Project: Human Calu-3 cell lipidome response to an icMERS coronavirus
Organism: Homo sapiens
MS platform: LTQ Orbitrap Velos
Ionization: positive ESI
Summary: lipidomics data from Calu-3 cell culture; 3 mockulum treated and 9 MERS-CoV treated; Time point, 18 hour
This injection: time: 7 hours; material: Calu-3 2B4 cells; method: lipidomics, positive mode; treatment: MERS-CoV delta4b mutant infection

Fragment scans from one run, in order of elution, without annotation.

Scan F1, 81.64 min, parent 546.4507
Intense at m/z 528.5996,529.5038.
Moderate at m/z 461.3880,486.4303,487.4661,488.4562,489.3300,511.0692,512.5417.
Faint at m/z 168.0370,177.1212,196.0034,236.1237,279.2559,316.2081,358.1452,360.2535,376.2378,407.1445,429.2495,441.3326,462.2839,469.7857,472.7098,473.7640,474.4183,485.4551,490.5935,500.5623,501.4502,502.5370,504.9171,511.6823,518.6141,530.4439,537.1423.

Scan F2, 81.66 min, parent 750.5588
Intense at m/z 364.2962,387.3807,390.4265.
Moderate at m/z 361.4128,365.2585,366.4199,480.2857,484.4526,493.3270,607.5010,609.6232,626.6711,647.6340,652.5720,665.4573,666.5071,668.5531,690.8602,691.5731,692.6964,693.4301,707.6528,732.0931,732.8983,733.8408.
Faint at m/z 184.0722,386.7307,444.2540,515.8132,522.5544,629.5458,676.5720,680.7598,704.8598,715.9152,718.5069.

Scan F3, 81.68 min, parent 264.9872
Intense at m/z 222.9771,223.9784,264.9874.
Moderate at m/z 224.9791,247.2425.
Faint at m/z 95.0854,97.1012,109.1014,121.1009,123.1167,135.1167,149.1325,163.1486,207.0031,221.9928,247.9725.

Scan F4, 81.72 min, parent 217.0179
Intense at m/z 155.1625,157.1384,173.1037,199.1779.
Moderate at m/z 111.0807,121.0221,158.0356,161.1314,175.1033,180.9402.
Faint at m/z 93.1136,97.0324,115.0867,128.9307,132.9778,147.0154,159.0500,163.1309,167.1767,171.1749,173.9726,176.0796,190.0413.

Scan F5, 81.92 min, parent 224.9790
Intense at m/z 183.0666,207.2357.
Moderate at m/z 97.0707,137.1232,143.0671,164.0982,165.1029,166.9103,168.1894,179.1526,183.9893,189.1561,193.0843,208.1500.
Faint at m/z 85.0298,98.9334,105.0986,107.1359,109.0088,110.1273,112.9517,115.0115,123.0872,125.0327,135.0817,140.1561,141.0129,149.0710,150.1361,161.1017,178.0228,180.1457,181.1125,182.0745,197.1956.

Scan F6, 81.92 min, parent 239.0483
Intense at m/z 138.0006,162.0007,179.0272,180.9954,196.0398,197.0409.
Moderate at m/z 116.9680,117.9714,156.0112,180.0108,182.1541,195.0368,221.2022.
Faint at m/z 120.9741,124.1132,133.0855,136.9807,138.9852,139.9678,143.8775,162.0738,164.1439,165.1280,181.0851,196.1690,221.1180,222.1856.

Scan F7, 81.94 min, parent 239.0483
Intense at m/z 178.9797,197.0301,221.2531.
Moderate at m/z 133.0700,181.0868,182.2017,193.2312,195.0108,196.1189,203.2368.
Faint at m/z 83.0707,89.0597,99.0314,111.0828,124.0923,125.0820,138.0990,153.1603,165.1478,167.1099,169.0895,175.1554,177.1233,178.2213,180.0832,183.1780,197.9335,211.2115,222.2600.

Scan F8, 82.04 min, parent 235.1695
Intense at m/z 193.0927,217.1364.
Moderate at m/z 133.0391,175.1034,176.0623,179.1652,189.1454,191.1077,199.1625.
Faint at m/z 83.1134,97.1216,103.0332,106.9980,120.0686,123.1156,136.0075,137.1157,139.1190,163.1682,164.8968,172.1427,177.1955,180.1268,190.2191,194.1670,205.2268,206.1158,218.1975.

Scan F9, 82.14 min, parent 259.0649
Intense at m/z 217.0815,241.2720,242.2412.
Moderate at m/z 121.0289,151.0694,172.1140,176.1515,177.2068,178.9962,185.1962,189.1714,191.2244,198.2102,201.0100,202.1942,203.2436,211.0955,213.1325,214.2592,217.9158.
Faint at m/z 114.8622,123.0451,169.2088,174.0570,175.0058,195.1136,200.0347,216.1514,231.2374.

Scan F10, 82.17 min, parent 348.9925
Intense at m/z 90.9488,112.0770,123.1172,134.8876,180.1605,202.0264,216.1335,288.9817,313.2125,339.9620.

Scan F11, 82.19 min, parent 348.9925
Intense at m/z 331.2393.
Moderate at m/z 111.0679,149.0622,163.0699,187.9975,195.0920,203.1319,219.1661,233.2649,266.9644,289.1890,290.1071,291.2587,293.2975,303.2195,305.3525,307.1625,313.3909,319.3303,332.2998,340.2795,344.2519.
Faint at m/z 86.0692,123.0204,165.0453,192.9798,200.2389,231.2281,247.0708,249.1065,251.3052,275.1708,277.1694,285.1078,304.1651,309.0981.

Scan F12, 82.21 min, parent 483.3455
Intense at m/z 465.4067,466.4233,474.8291.
Moderate at m/z 237.1698,241.2028,252.1133,283.2920,289.2740,293.1923,295.1797,329.2896,338.2878,343.2619,347.2438,365.3727,395.4386,397.4881,398.2271,399.3395,401.1855,409.4451,410.3110,423.4696,424.3724,425.3287,442.3286,447.4330,448.4275,455.1224.
Faint at m/z 177.1366,214.2278,301.2516,326.9511,330.3947,335.2897,467.1541.
